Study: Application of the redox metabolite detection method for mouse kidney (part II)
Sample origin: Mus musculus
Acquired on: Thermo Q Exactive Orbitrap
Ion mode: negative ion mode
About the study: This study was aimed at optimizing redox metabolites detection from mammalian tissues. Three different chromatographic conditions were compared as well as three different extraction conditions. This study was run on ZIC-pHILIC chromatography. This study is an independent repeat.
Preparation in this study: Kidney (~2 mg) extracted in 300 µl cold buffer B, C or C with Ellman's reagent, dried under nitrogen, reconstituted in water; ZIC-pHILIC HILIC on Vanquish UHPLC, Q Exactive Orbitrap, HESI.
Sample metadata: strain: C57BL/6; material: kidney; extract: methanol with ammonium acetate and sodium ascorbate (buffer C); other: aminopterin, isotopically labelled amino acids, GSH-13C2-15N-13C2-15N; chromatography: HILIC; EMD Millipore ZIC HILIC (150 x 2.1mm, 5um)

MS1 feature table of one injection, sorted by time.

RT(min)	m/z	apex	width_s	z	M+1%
20.04	371.847	1.7e5	6	-	-
20.04	872.652	1.6e5	6	-	-
20.04	978.616	1.5e5	6	-	-
20.04	656.755	1.4e5	6	1	30
20.04	611.761	1.3e5	4	1	37
20.04	477.811	1.1e5	6	-	-
20.04	652.733	1.0e5	6	1	27
20.04	697.730	1.0e5	6	-	-
20.06	472.809	3.1e5	9	1	3
20.06	538.780	2.9e5	7	-	-
20.06	246.904	1.3e5	9	-	-
20.06	766.688	1.3e5	7	-	-
20.06	619.748	1.2e5	3	1	31
20.06	583.776	9.2e4	6	-	-
20.06	328.888	8.5e4	9	-	-
20.06	672.729	8.5e4	6	1	37
20.08	432.816	6.7e5	9	1	9
20.08	660.720	1.7e5	7	1	19
20.08	594.747	1.4e5	6	-	-
20.08	607.737	8.0e4	4	-	-
20.09	366.844	5.6e5	10	-	-
20.09	554.755	2.1e5	7	-	-
20.09	222.924	1.5e5	16	-	-
20.09	676.697	1.3e5	6	1	30
20.09	379.834	1.1e5	4	-	-
20.09	888.625	1.0e5	6	-	-
20.09	368.842	9.5e4	8	-	-
20.09	158.950	7.3e4	19	-	-
20.09	490.779	7.3e4	6	-	-
20.11	488.783	2.3e5	9	-	-
20.11	798.636	1.1e5	6	-	-
20.11	440.803	1.1e5	7	1	41
20.11	501.772	7.4e4	7	-	-
20.13	448.790	4.8e5	8	1	12
20.14	200.942	5.2e5	21	-	-
20.14	382.818	5.2e5	9	-	-
20.14	570.729	2.2e5	6	-	-
20.14	692.670	1.3e5	6	1	23
20.14	384.816	1.1e5	8	-	-
20.14	328.850	1.0e5	10	-	-
